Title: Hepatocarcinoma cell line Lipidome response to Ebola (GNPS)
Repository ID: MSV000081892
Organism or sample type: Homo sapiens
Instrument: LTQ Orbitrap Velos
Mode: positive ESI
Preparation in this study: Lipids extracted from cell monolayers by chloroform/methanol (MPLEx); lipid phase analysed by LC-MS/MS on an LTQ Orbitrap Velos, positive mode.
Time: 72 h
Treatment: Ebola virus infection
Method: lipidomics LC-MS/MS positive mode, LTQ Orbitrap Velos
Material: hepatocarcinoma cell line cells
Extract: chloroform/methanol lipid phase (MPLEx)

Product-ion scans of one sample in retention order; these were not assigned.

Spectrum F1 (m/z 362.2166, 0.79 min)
97.097	31
99.093	33
101.109	17
109.147	7
111.066	9
113.006	25
115.129	9
123.083	22
141.131	9
157.054	22
169.151	5
171.128	6
181.141	9
215.070	10
232.235	7
285.318	6
295.230	10
302.167	4
317.218	6
327.245	11
344.134	33
345.204	100

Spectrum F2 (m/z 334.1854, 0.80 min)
97.107	32
109.075	16
113.102	20
115.092	19
123.083	21
125.086	8
127.154	9
130.984	8
141.083	10
149.133	30
155.091	15
157.151	22
167.097	17
169.132	30
171.173	27
204.241	15
241.240	12
257.143	9
274.187	12
299.231	12
316.253	55
317.160	100

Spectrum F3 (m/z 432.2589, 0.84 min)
99.060	6
113.071	7
123.071	6
165.143	4
209.218	5
231.271	8
288.953	8
303.230	10
313.176	6
321.156	6
333.264	4
345.321	8
356.245	7
357.250	5
373.332	14
375.177	11
387.307	11
389.394	8
397.233	14
398.210	14
415.258	100
416.373	89

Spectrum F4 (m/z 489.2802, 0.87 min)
213.151	7
239.185	7
283.238	8
303.349	7
313.334	7
357.278	11
359.317	21
362.333	7
369.287	13
391.178	10
399.161	7
401.251	10
413.302	11
429.186	20
431.269	12
445.398	8
453.407	9
454.352	18
471.273	100
472.323	43
474.411	8
480.820	45

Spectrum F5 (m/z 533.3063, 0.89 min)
123.114	11
271.142	11
329.304	11
343.251	13
345.086	9
359.287	8
401.212	12
403.228	35
413.231	12
435.156	9
445.392	11
457.348	10
473.356	20
475.241	24
489.443	12
497.500	20
498.367	24
514.258	10
515.387	100
516.349	64
522.072	13
524.879	53

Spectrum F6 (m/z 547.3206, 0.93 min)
277.121	7
311.318	9
343.218	9
357.213	13
361.331	8
401.112	8
417.266	33
447.431	7
449.182	13
459.402	12
471.383	12
473.430	8
487.410	22
489.270	9
501.582	7
503.419	12
511.478	16
512.361	25
528.644	28
529.418	100
530.436	25
539.003	7

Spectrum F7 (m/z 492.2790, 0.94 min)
99.063	17
111.127	20
113.117	38
115.020	23
123.042	62
137.157	14
157.013	27
213.108	14
306.203	18
362.361	99
403.412	18
415.261	15
417.452	18
425.350	21
429.439	13
432.442	66
439.299	13
456.437	15
457.318	64
473.419	53
474.407	80
475.291	100

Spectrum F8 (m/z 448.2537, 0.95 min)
99.072	20
109.086	22
111.138	10
113.134	21
115.064	21
123.038	14
124.996	11
137.123	10
141.135	23
143.141	10
157.174	18
165.133	11
169.092	35
187.027	13
204.079	15
318.173	43
371.113	20
381.340	11
413.271	32
429.469	25
430.401	40
431.279	100

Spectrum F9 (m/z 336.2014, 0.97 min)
115.156	7
123.049	10
123.920	5
131.137	5
137.050	5
141.065	5
161.969	5
164.157	5
205.201	5
222.224	11
248.231	5
262.288	5
274.257	4
276.287	7
277.237	4
278.238	11
290.298	7
300.242	9
301.239	5
317.288	5
318.234	100
319.178	34

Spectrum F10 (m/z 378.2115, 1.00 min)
99.108	75
101.085	30
111.070	47
113.145	58
115.057	64
123.141	64
125.167	15
127.160	14
141.112	36
155.114	12
157.097	61
165.178	13
227.188	12
248.251	63
287.028	12
332.254	17
334.215	13
342.396	12
343.215	34
359.377	18
360.235	100
361.209	89

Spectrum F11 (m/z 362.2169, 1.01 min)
99.115	22
111.121	12
115.118	10
141.177	6
157.120	17
215.275	5
232.251	4
271.263	7
285.293	5
287.178	4
302.285	4
327.165	14
344.239	25
345.214	100
347.279	4

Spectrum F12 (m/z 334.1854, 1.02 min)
81.094	5
97.062	29
99.033	18
109.041	28
113.102	13
123.140	7
149.122	11
153.018	4
155.150	6
157.180	25
167.173	10
169.177	33
181.159	4
215.251	5
274.285	12
276.279	6
288.193	10
289.284	4
299.227	15
306.329	7
316.233	57
317.261	100

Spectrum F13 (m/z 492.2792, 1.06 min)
99.136	9
111.093	12
113.044	23
123.084	19
127.144	9
137.128	10
139.030	10
141.139	10
157.180	19
362.310	43
403.367	8
414.810	9
415.414	15
417.350	13
430.461	10
432.356	30
434.504	9
456.400	10
457.264	41
473.403	26
474.337	57
475.258	100

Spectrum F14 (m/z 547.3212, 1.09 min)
169.110	8
255.201	8
265.199	8
269.197	8
313.232	10
343.276	12
357.266	9
415.227	10
417.290	53
433.286	10
449.373	17
459.389	26
471.453	11
485.383	9
487.373	31
489.375	20
503.479	13
511.415	16
512.418	34
528.668	31
529.389	100
530.370	42

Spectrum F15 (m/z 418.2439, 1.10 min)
99.130	9
123.127	9
193.151	5
235.204	5
249.018	6
265.267	5
275.203	5
305.289	5
321.201	8
329.287	5
331.353	5
342.367	6
345.224	6
359.132	21
361.251	10
373.296	17
377.291	6
383.346	19
384.258	14
400.350	7
401.356	100
402.219	47

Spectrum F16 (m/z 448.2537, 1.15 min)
97.082	19
99.121	18
109.016	16
111.113	8
113.070	22
115.096	20
123.060	24
141.170	21
143.007	8
157.140	13
169.136	42
187.155	11
204.189	12
301.165	10
318.208	52
371.305	12
381.317	17
397.224	8
413.315	33
429.321	12
430.349	34
431.267	100

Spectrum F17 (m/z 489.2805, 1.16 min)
123.021	10
211.261	11
269.182	8
283.153	8
285.220	12
329.195	10
341.305	15
359.284	21
369.200	11
389.299	9
412.309	18
429.282	22
431.276	15
443.453	17
453.277	17
454.241	25
470.368	12
471.297	100
472.348	67
477.857	9
480.904	45
489.281	11

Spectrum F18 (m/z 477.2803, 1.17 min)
113.145	8
123.140	9
157.150	4
181.155	5
215.162	5
307.268	4
346.272	7
347.308	9
357.169	4
363.275	6
377.299	8
378.872	4
389.326	5
403.275	4
417.367	11
419.407	6
431.390	5
441.326	11
442.265	8
459.358	100
460.320	37

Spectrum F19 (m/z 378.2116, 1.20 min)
97.109	65
99.036	79
101.111	29
109.100	18
111.148	39
113.101	58
115.006	58
123.137	34
126.935	13
139.027	16
141.106	57
153.061	19
155.176	16
157.144	44
159.139	14
171.156	17
231.112	13
248.258	42
332.288	15
359.411	23
360.268	100
361.239	97

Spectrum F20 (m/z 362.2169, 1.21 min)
111.107	17
113.079	18
115.089	10
121.143	4
123.136	9
137.169	5
139.175	4
141.115	6
155.178	6
157.188	13
181.190	6
191.242	4
215.215	7
232.286	5
271.200	5
285.280	5
295.296	5
302.338	4
311.182	5
327.204	19
344.344	29
345.199	100

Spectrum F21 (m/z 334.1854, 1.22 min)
95.131	9
99.032	28
101.087	33
109.063	33
111.121	15
115.123	25
123.098	13
139.165	11
140.977	18
157.113	12
159.037	11
167.164	15
169.216	30
171.106	39
204.155	15
243.180	9
274.274	21
288.285	9
298.337	9
299.211	50
316.287	87
317.200	100

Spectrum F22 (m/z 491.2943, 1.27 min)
111.148	15
113.138	22
115.132	14
123.090	32
125.108	13
131.057	16
157.174	21
248.283	19
319.262	14
362.325	65
403.465	15
404.382	14
425.351	20
429.482	25
431.392	16
432.319	45
434.357	12
447.449	13
457.389	39
473.457	31
474.389	81
475.234	100

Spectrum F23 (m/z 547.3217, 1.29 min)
180.941	11
269.181	12
329.322	12
341.316	16
357.246	12
359.305	19
373.292	12
417.273	56
427.243	19
435.293	11
443.103	15
449.176	35
459.315	21
471.339	19
487.182	27
489.404	15
503.378	22
511.410	14
512.303	27
528.823	46
529.461	100
530.402	62

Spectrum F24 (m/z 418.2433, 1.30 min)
99.080	10
123.128	6
127.137	11
197.186	6
271.230	7
275.079	7
305.118	7
331.205	11
337.300	6
342.299	6
345.290	10
359.214	18
361.252	12
363.248	9
368.370	6
373.342	17
383.363	16
384.210	9
391.096	8
400.329	9
401.289	100
402.265	43

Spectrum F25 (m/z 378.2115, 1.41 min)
97.036	54
99.064	92
101.135	30
111.131	36
113.073	56
115.028	70
123.085	31
137.083	22
139.093	15
141.021	34
142.152	16
143.121	18
155.158	17
157.140	42
227.205	15
231.188	18
248.144	65
290.197	14
311.086	13
343.239	21
360.263	100
361.174	69

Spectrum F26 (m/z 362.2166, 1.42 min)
95.042	5
97.113	21
99.049	24
101.030	11
111.071	12
113.148	29
115.100	13
123.056	11
125.147	5
137.166	7
141.053	8
157.155	16
181.190	6
215.270	9
232.212	8
285.262	5
287.192	10
302.228	8
317.284	7
318.161	5
327.042	25
345.201	100

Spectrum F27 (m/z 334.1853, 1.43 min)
99.096	17
109.104	18
111.103	16
113.024	13
115.125	20
123.125	16
125.049	9
131.151	16
149.072	15
155.179	12
157.106	18
167.142	18
169.129	43
171.071	30
187.171	8
204.228	9
215.200	11
246.247	7
299.229	25
315.213	8
316.297	79
317.230	100

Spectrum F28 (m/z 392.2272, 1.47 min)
99.085	25
113.137	28
123.090	9
125.065	12
127.140	10
131.169	8
149.040	12
155.163	9
157.132	25
167.125	11
169.147	9
171.140	9
315.144	7
329.237	22
332.273	11
334.236	9
341.214	11
356.171	11
357.221	50
373.427	27
374.326	100
375.176	80

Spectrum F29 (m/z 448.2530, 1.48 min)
97.125	17
99.057	18
111.057	15
113.094	19
115.104	19
123.138	25
125.110	9
137.136	10
141.164	12
157.162	16
169.082	38
187.145	12
204.110	15
243.100	9
301.210	13
318.183	50
371.288	14
381.349	9
413.259	37
429.358	17
430.386	50
431.235	100

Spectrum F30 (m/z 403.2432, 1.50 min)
181.194	7
196.999	6
211.110	8
255.133	7
271.213	16
277.199	10
283.329	19
289.355	7
299.228	8
305.178	9
315.191	14
325.296	9
329.334	16
343.395	14
345.140	8
347.279	11
357.332	12
359.315	12
367.332	22
368.314	14
385.332	100
386.353	66

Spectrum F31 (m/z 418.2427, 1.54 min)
123.144	8
125.059	8
181.169	7
223.178	7
287.128	6
289.206	8
291.249	7
305.190	8
315.306	7
321.224	6
331.142	15
342.248	8
359.210	24
361.098	10
363.347	9
373.373	9
375.381	8
383.259	17
384.314	15
400.396	9
401.288	100
402.301	42

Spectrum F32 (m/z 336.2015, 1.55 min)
97.038	11
111.131	6
113.011	10
123.120	10
125.040	5
155.184	6
157.182	7
164.176	8
179.169	5
180.112	5
194.837	10
204.203	7
221.241	5
222.187	10
248.201	6
276.182	10
278.216	9
290.291	18
300.299	14
301.076	5
318.308	100
319.279	34

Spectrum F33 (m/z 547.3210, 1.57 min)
255.143	16
289.292	14
343.315	20
357.322	19
415.280	16
417.375	87
427.281	16
431.356	15
447.342	20
449.130	32
459.313	32
469.305	14
471.388	16
487.353	37
489.339	38
501.355	16
503.487	17
511.610	26
512.348	28
528.795	48
529.428	100
530.324	66

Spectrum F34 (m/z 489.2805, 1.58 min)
255.211	8
269.287	8
283.226	8
299.209	10
359.325	20
369.249	9
385.300	9
391.149	8
401.287	12
411.252	9
412.373	7
413.397	10
429.332	22
431.310	13
443.360	11
453.415	11
454.298	21
470.222	12
471.389	100
472.390	47
477.914	9
480.846	49

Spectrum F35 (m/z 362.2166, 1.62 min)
95.087	8
97.130	13
101.089	11
111.131	9
113.143	20
115.138	10
123.162	15
157.104	9
215.110	6
232.254	7
271.305	5
287.204	7
327.079	7
343.319	8
344.425	36
345.287	100

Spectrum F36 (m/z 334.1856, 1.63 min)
97.083	40
99.062	27
101.092	23
109.127	31
111.099	19
113.112	36
115.034	32
123.029	27
143.117	11
149.061	31
155.111	10
157.017	22
167.095	23
169.203	35
171.149	39
204.212	22
215.179	15
235.016	9
271.024	11
274.245	17
276.238	11
317.169	100

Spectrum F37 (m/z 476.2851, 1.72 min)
111.134	5
113.149	7
123.073	9
271.066	6
277.285	4
345.255	5
346.254	5
347.310	9
357.165	7
363.349	7
377.329	9
389.371	7
400.371	5
417.357	13
419.430	5
431.463	7
433.343	5
441.444	8
442.378	9
458.437	13
459.341	100
460.291	40

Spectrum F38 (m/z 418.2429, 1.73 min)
97.065	69
97.951	36
99.044	73
123.041	58
123.080	100
123.117	48
151.071	43
197.081	44
204.788	41
274.001	52
306.330	46
346.340	41
359.155	45
359.179	45
401.197	45

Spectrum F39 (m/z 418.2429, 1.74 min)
97.132	5
113.137	7
123.155	7
179.138	5
255.285	5
275.146	8
289.293	10
299.201	5
331.348	8
342.284	8
344.344	5
356.131	5
359.358	16
361.331	11
373.356	10
375.325	5
377.332	5
383.349	18
384.303	7
400.341	6
401.304	100
402.338	41

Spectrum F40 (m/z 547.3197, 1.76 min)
213.189	8
247.269	9
343.388	7
345.199	8
405.237	8
415.373	10
417.322	53
427.252	9
433.346	8
447.356	9
449.140	20
459.271	18
473.385	7
487.380	24
489.476	12
501.412	8
503.602	11
511.404	13
512.380	23
513.306	8
529.301	100
530.318	44

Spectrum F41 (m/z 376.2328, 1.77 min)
97.094	16
99.012	46
101.084	8
109.147	8
110.996	9
113.050	16
115.066	5
123.027	13
125.119	8
127.074	7
137.094	5
139.115	6
141.097	11
153.129	8
157.111	55
169.156	10
171.147	6
325.134	7
341.153	46
357.421	7
358.264	31
359.142	100

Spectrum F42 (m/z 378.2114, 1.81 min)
97.089	29
99.069	56
111.123	28
113.079	37
115.132	41
124.138	8
137.038	10
141.146	15
142.091	9
157.135	33
231.159	14
248.175	47
273.140	10
284.979	11
318.244	8
320.311	7
327.920	7
336.271	9
343.340	17
359.335	15
360.234	71
361.244	100

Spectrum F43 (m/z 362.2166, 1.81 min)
95.063	5
97.118	21
99.109	31
101.138	14
109.112	8
111.112	8
113.061	19
115.023	9
135.142	4
138.946	7
141.072	6
157.107	19
271.267	5
327.186	7
343.326	6
344.314	25
345.232	100

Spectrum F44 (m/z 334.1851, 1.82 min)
99.122	18
101.061	30
109.098	16
111.105	14
113.075	28
123.094	11
131.130	15
141.171	9
149.126	7
157.116	12
164.152	10
169.153	23
171.144	22
204.132	6
220.136	8
241.051	6
257.146	6
274.267	8
298.177	6
299.226	13
316.267	43
317.188	100

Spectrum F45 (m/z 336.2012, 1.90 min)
97.046	11
99.122	5
111.104	6
113.068	7
115.106	7
138.061	5
159.122	4
178.196	5
222.216	4
262.287	5
269.268	5
273.250	6
276.214	6
290.217	11
292.268	4
293.993	7
300.335	8
301.349	5
318.231	100
319.162	28

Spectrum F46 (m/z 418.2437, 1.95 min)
123.100	4
191.112	5
235.230	6
275.198	5
289.230	5
299.130	7
317.248	4
319.301	5
321.336	8
331.314	6
345.204	7
357.322	5
359.385	13
361.359	5
373.180	17
375.321	11
377.310	6
383.346	21
384.283	5
401.252	100
402.258	36

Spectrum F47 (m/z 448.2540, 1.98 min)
99.052	18
101.057	14
109.098	16
111.144	10
113.153	15
115.121	20
123.094	19
137.159	10
141.160	13
143.143	9
157.155	17
169.124	32
187.187	10
204.155	11
318.244	50
371.219	15
388.379	11
397.365	11
413.261	34
429.462	22
430.387	36
431.257	100

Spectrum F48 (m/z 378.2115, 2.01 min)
99.071	74
101.104	23
111.131	33
113.053	41
123.088	39
130.992	19
137.121	11
139.102	18
141.020	22
142.065	18
155.178	19
157.113	57
159.131	19
231.112	18
248.188	61
311.203	9
315.142	11
318.165	20
320.201	13
359.334	19
360.279	100
361.246	85

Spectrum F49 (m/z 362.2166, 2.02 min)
97.030	24
99.034	27
101.047	12
109.099	5
113.116	16
115.123	7
123.158	19
125.131	6
135.137	4
137.167	5
141.060	4
151.073	7
157.136	25
232.262	6
285.158	5
287.169	4
302.128	10
304.154	7
326.978	11
343.418	6
344.417	32
345.181	100

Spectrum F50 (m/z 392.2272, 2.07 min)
99.096	28
109.134	12
111.145	13
113.101	33
115.060	19
123.060	16
125.097	17
127.102	12
141.116	15
149.049	18
153.155	14
157.101	34
169.067	9
171.169	11
262.125	12
280.170	10
329.356	11
332.268	17
357.179	51
373.359	35
374.280	84
375.228	100

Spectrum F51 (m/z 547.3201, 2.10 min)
123.140	11
273.221	13
301.333	12
343.288	13
373.195	12
385.227	10
389.175	10
417.346	49
427.317	13
445.410	10
449.359	14
485.393	15
487.380	42
489.383	20
496.375	11
501.493	12
511.498	16
512.442	39
528.679	18
529.418	100
530.428	57
536.650	12

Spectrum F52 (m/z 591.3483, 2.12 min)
401.180	12
405.331	10
417.327	6
445.235	9
447.252	7
459.372	9
461.321	43
471.367	10
475.337	7
493.115	25
501.447	7
503.353	13
515.430	11
517.401	10
531.418	31
533.396	20
544.635	7
545.633	6
547.413	9
556.427	19
573.281	100
574.468	31

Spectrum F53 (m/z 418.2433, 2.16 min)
122.998	8
275.182	6
319.264	4
321.001	7
342.307	5
359.254	11
361.327	6
373.363	6
383.329	9
384.273	7
391.459	5
400.371	10
401.309	100
402.274	38

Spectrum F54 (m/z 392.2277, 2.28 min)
99.133	36
109.069	11
111.132	15
113.050	30
115.028	17
123.148	10
127.118	14
131.083	11
149.082	12
157.130	25
171.144	10
262.239	16
304.252	8
329.242	13
332.329	9
341.222	13
346.246	8
356.248	12
357.192	36
373.331	35
374.325	100
375.172	99

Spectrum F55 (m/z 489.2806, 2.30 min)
213.102	7
283.163	10
297.191	8
329.162	7
357.226	13
359.255	17
369.322	7
391.200	8
401.331	8
413.264	8
415.261	12
427.390	9
429.190	15
431.293	11
433.361	7
445.382	10
453.358	15
454.308	18
470.509	20
471.362	95
472.435	66
480.833	100

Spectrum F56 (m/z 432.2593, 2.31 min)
123.155	7
345.301	7
356.357	5
373.327	6
375.336	5
387.364	7
388.316	4
389.269	8
397.312	20
398.345	7
414.394	12
415.364	93
416.291	100

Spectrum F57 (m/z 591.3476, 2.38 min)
271.120	6
347.305	7
361.373	7
387.328	6
403.293	11
460.443	9
461.455	30
471.309	16
477.371	7
493.243	26
503.410	15
517.374	10
529.505	15
531.464	25
533.450	12
545.511	14
547.504	11
555.657	17
556.519	16
572.458	19
573.499	100
574.524	21

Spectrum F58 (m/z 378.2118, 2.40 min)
97.104	44
99.077	60
101.047	37
111.064	31
113.125	53
115.093	57
123.085	31
125.118	12
139.126	13
141.182	30
142.178	22
155.090	25
157.053	42
173.128	14
248.190	55
311.266	12
318.315	16
342.411	12
343.265	18
359.342	47
360.256	100
361.187	87

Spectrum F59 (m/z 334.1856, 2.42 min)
97.075	33
99.121	19
101.031	20
109.129	10
113.080	24
115.032	25
137.049	8
139.106	9
149.179	8
155.095	10
157.064	20
167.125	14
169.179	33
171.095	38
204.217	13
224.162	8
260.278	11
274.295	10
288.231	9
299.307	15
316.291	74
317.195	100

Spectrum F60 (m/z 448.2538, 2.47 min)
97.131	16
99.045	14
101.044	9
109.097	16
111.147	12
113.061	14
115.105	17
123.132	13
127.069	9
137.072	10
141.025	16
157.116	14
169.085	29
187.114	15
204.187	9
229.141	8
318.170	45
373.255	8
413.273	29
429.367	21
430.353	63
431.259	100

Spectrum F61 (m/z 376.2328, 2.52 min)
101.087	9
111.132	8
113.145	11
115.031	13
120.996	5
123.155	10
125.141	4
127.069	8
157.088	60
185.132	4
299.180	7
301.216	5
325.198	4
341.192	36
357.417	7
358.423	38
359.221	100

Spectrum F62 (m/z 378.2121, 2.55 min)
85.069	13
95.017	14
111.141	52
113.148	39
115.104	39
121.080	15
123.095	50
125.126	13
131.039	12
141.134	33
142.153	12
154.896	17
157.144	57
248.175	33
287.162	14
313.194	19
318.081	30
320.167	18
332.311	11
343.037	12
359.897	100
361.195	99

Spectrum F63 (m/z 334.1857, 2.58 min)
97.135	44
101.086	48
109.146	15
113.146	30
115.130	56
149.159	33
155.185	14
157.186	23
167.213	34
169.172	34
171.155	43
185.240	10
187.162	14
204.162	14
215.177	16
257.216	18
274.217	24
288.189	11
299.276	31
302.297	10
316.203	81
317.155	100
